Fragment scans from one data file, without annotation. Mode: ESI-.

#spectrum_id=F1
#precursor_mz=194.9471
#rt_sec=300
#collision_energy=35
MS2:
	Mz = 96.866; i = 100.0
	Mz = 150.005; i = 2.1

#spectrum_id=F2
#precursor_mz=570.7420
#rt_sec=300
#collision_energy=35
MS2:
	Mz = 472.718; i = 100.0

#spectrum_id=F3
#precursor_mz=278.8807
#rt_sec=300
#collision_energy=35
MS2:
	Mz = 232.879; i = 100.0

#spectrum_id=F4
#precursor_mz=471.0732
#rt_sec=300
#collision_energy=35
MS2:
	Mz = 428.061; i = 100.0
	Mz = 372.824; i = 15.4
	Mz = 429.065; i = 8.4
	Mz = 373.094; i = 2.6
	Mz = 370.826; i = 2.3

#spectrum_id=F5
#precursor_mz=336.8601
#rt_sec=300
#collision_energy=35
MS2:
	Mz = 216.885; i = 100.0

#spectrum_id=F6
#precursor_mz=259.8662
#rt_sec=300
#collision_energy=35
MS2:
	Mz = 179.823; i = 100.0
	Mz = 180.847; i = 16.5

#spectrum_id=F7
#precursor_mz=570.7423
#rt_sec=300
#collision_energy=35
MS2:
	Mz = 472.726; i = 100.0

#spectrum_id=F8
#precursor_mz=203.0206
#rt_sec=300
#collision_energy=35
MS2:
	Mz = 187.995; i = 100.0
	Mz = 188.999; i = 4.8
	Mz = 185.062; i = 2.9

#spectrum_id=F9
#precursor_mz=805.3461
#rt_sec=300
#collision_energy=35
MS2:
	Mz = 725.378; i = 100.0
	Mz = 726.381; i = 26.5
	Mz = 706.722; i = 5.4

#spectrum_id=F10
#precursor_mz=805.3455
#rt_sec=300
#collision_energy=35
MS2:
	Mz = 725.272; i = 100.0
	Mz = 726.238; i = 26.4

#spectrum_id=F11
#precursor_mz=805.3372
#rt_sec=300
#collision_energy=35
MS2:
	Mz = 725.369; i = 100.0
	Mz = 726.372; i = 25.0

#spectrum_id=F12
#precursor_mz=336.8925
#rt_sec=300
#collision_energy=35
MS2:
	Mz = 216.834; i = 100.0

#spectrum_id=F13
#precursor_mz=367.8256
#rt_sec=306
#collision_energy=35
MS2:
	Mz = 287.823; i = 100.0
	Mz = 270.767; i = 90.8
	Mz = 288.738; i = 2.6
	Mz = 288.838; i = 2.5

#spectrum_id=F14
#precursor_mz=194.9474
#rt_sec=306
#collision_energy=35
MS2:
	Mz = 96.955; i = 100.0
	Mz = 149.948; i = 2.6

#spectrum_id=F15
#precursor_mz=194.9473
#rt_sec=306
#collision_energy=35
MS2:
	Mz = 97.025; i = 100.0

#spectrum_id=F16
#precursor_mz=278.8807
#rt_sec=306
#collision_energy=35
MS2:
	Mz = 232.787; i = 100.0

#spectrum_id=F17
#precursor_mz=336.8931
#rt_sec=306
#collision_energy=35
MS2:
	Mz = 216.949; i = 100.0
	Mz = 256.875; i = 2.8

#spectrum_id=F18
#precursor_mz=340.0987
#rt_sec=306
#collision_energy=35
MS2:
	Mz = 193.051; i = 100.0
	Mz = 146.036; i = 56.7
	Mz = 164.048; i = 32.1
	Mz = 113.033; i = 25.9
	Mz = 176.050; i = 24.4
	Mz = 241.871; i = 19.7
	Mz = 221.006; i = 17.7
	Mz = 260.854; i = 15.9
	Mz = 175.039; i = 14.9
	Mz = 250.868; i = 14.6
	Mz = 218.923; i = 13.3
	Mz = 322.085; i = 12.1
	Mz = 260.895; i = 8.9
	Mz = 225.071; i = 8.0
	Mz = 131.045; i = 7.3
	Mz = 219.886; i = 6.2
	Mz = 218.065; i = 5.6
	Mz = 258.901; i = 5.6
	Mz = 194.055; i = 4.8
	Mz = 322.982; i = 4.6
	Mz = 220.920; i = 4.0
	Mz = 249.869; i = 3.9

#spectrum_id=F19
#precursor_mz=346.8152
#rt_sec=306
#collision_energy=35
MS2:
	Mz = 248.813; i = 100.0
	Mz = 328.745; i = 14.7
	Mz = 247.957; i = 2.4

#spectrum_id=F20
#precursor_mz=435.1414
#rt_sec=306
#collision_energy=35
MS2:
	Mz = 254.981; i = 100.0
	Mz = 175.024; i = 66.7
	Mz = 355.088; i = 64.0
	Mz = 388.912; i = 42.0
	Mz = 389.905; i = 33.9
	Mz = 238.891; i = 28.9
	Mz = 315.068; i = 25.2
	Mz = 259.108; i = 24.8
	Mz = 417.129; i = 19.4
	Mz = 371.056; i = 17.6
	Mz = 213.124; i = 16.8
	Mz = 370.754; i = 14.8
	Mz = 240.887; i = 14.5
	Mz = 230.012; i = 13.2
	Mz = 389.072; i = 9.2
	Mz = 336.845; i = 8.4
	Mz = 328.897; i = 7.9
	Mz = 232.874; i = 7.7
	Mz = 356.093; i = 7.6
	Mz = 286.952; i = 7.3
	Mz = 259.012; i = 6.9
	Mz = 417.978; i = 6.4

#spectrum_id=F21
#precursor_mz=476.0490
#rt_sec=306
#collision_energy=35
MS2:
	Mz = 379.064; i = 100.0
	Mz = 357.082; i = 99.7
	Mz = 356.098; i = 64.1
	Mz = 430.954; i = 44.9
	Mz = 246.007; i = 33.9
	Mz = 325.903; i = 32.8
	Mz = 230.013; i = 29.4
	Mz = 325.816; i = 20.1
	Mz = 396.922; i = 18.9
	Mz = 300.016; i = 17.6
	Mz = 396.114; i = 16.8
	Mz = 430.894; i = 13.1
	Mz = 326.842; i = 13.1
	Mz = 378.080; i = 12.8
	Mz = 294.974; i = 10.9
	Mz = 378.798; i = 10.6
	Mz = 327.796; i = 9.1
	Mz = 448.903; i = 8.9
	Mz = 209.892; i = 8.8
	Mz = 175.024; i = 8.5
	Mz = 348.892; i = 8.4
	Mz = 396.788; i = 8.0

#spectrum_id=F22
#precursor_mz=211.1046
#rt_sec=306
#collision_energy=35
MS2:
	Mz = 183.106; i = 100.0
	Mz = 168.081; i = 42.7
	Mz = 193.091; i = 37.6
	Mz = 97.050; i = 19.2
	Mz = 154.077; i = 12.7
	Mz = 136.064; i = 7.6
	Mz = 196.079; i = 6.0
	Mz = 165.092; i = 5.5
	Mz = 184.110; i = 4.6
	Mz = 197.034; i = 3.7
	Mz = 151.054; i = 2.9
	Mz = 96.969; i = 2.5
	Mz = 149.086; i = 2.2

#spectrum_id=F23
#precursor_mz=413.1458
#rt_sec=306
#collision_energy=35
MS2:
	Mz = 366.929; i = 100.0
	Mz = 270.828; i = 98.7
	Mz = 367.922; i = 76.8
	Mz = 237.113; i = 45.8
	Mz = 175.024; i = 38.7
	Mz = 369.063; i = 35.8
	Mz = 227.997; i = 35.3
	Mz = 395.133; i = 24.3
	Mz = 349.096; i = 24.0
	Mz = 378.081; i = 17.8
	Mz = 365.927; i = 16.9
	Mz = 334.060; i = 14.1
	Mz = 238.156; i = 10.4
	Mz = 366.906; i = 9.4
	Mz = 368.980; i = 9.1
	Mz = 113.024; i = 8.6
	Mz = 237.076; i = 7.5
	Mz = 250.846; i = 7.5
	Mz = 332.799; i = 6.9
	Mz = 254.856; i = 6.7
	Mz = 232.874; i = 6.6
	Mz = 368.922; i = 6.3

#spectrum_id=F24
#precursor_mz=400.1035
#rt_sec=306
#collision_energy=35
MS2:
	Mz = 254.856; i = 100.0
	Mz = 285.072; i = 65.4
	Mz = 320.776; i = 61.7
	Mz = 232.874; i = 58.6
	Mz = 302.135; i = 43.6
	Mz = 270.109; i = 41.2
	Mz = 302.946; i = 24.8
	Mz = 280.028; i = 22.9
	Mz = 257.077; i = 22.8
	Mz = 354.910; i = 21.8
	Mz = 381.141; i = 18.2
	Mz = 250.884; i = 17.7
	Mz = 382.123; i = 16.2
	Mz = 213.087; i = 16.1
	Mz = 224.056; i = 12.7
	Mz = 371.122; i = 12.6
	Mz = 280.964; i = 10.7
	Mz = 381.893; i = 10.3
	Mz = 281.060; i = 9.9
	Mz = 128.035; i = 9.2
	Mz = 175.024; i = 8.4
	Mz = 193.035; i = 7.9

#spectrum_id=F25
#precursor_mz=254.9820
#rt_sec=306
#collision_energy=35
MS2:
	Mz = 175.020; i = 100.0
	Mz = 96.959; i = 3.3
	Mz = 111.007; i = 3.1

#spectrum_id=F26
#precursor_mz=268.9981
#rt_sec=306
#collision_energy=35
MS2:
	Mz = 189.040; i = 100.0
	Mz = 197.012; i = 31.6
	Mz = 96.960; i = 10.9
	Mz = 190.043; i = 6.1
	Mz = 161.045; i = 5.6
	Mz = 159.029; i = 4.4
	Mz = 241.002; i = 4.1
	Mz = 115.040; i = 3.5
	Mz = 141.019; i = 3.0
	Mz = 129.019; i = 2.5
	Mz = 83.013; i = 2.1
	Mz = 188.858; i = 2.1

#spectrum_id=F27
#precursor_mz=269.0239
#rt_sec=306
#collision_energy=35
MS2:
	Mz = 189.058; i = 100.0
	Mz = 197.031; i = 31.7
	Mz = 96.969; i = 9.8
	Mz = 190.062; i = 7.0
	Mz = 161.061; i = 5.6
	Mz = 159.045; i = 4.3
	Mz = 241.025; i = 4.0
	Mz = 115.051; i = 3.4
	Mz = 141.033; i = 3.1
	Mz = 129.031; i = 2.4

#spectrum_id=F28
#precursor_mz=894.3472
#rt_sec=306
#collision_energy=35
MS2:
	Mz = 730.277; i = 100.0
	Mz = 691.266; i = 80.3
	Mz = 383.155; i = 76.8
	Mz = 527.198; i = 20.4
	Mz = 673.256; i = 12.5
	Mz = 731.281; i = 12.4
	Mz = 692.269; i = 11.6
	Mz = 479.177; i = 9.9
	Mz = 491.176; i = 8.4
	Mz = 748.287; i = 7.7
	Mz = 852.333; i = 6.5
	Mz = 384.159; i = 6.0
	Mz = 510.183; i = 4.5
	Mz = 834.325; i = 4.0
	Mz = 381.140; i = 2.7
	Mz = 796.511; i = 2.7
	Mz = 584.219; i = 2.3
	Mz = 662.596; i = 2.3
	Mz = 795.658; i = 2.1

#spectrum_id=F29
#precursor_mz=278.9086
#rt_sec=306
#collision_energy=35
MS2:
	Mz = 232.851; i = 100.0

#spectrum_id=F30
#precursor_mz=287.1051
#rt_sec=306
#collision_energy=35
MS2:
	Mz = 113.034; i = 100.0
	Mz = 175.041; i = 27.5
	Mz = 95.022; i = 15.7
	Mz = 270.854; i = 14.9
	Mz = 85.037; i = 14.8
	Mz = 99.017; i = 4.0
	Mz = 114.038; i = 3.6
	Mz = 103.013; i = 2.8
	Mz = 193.053; i = 2.7
	Mz = 185.910; i = 2.1
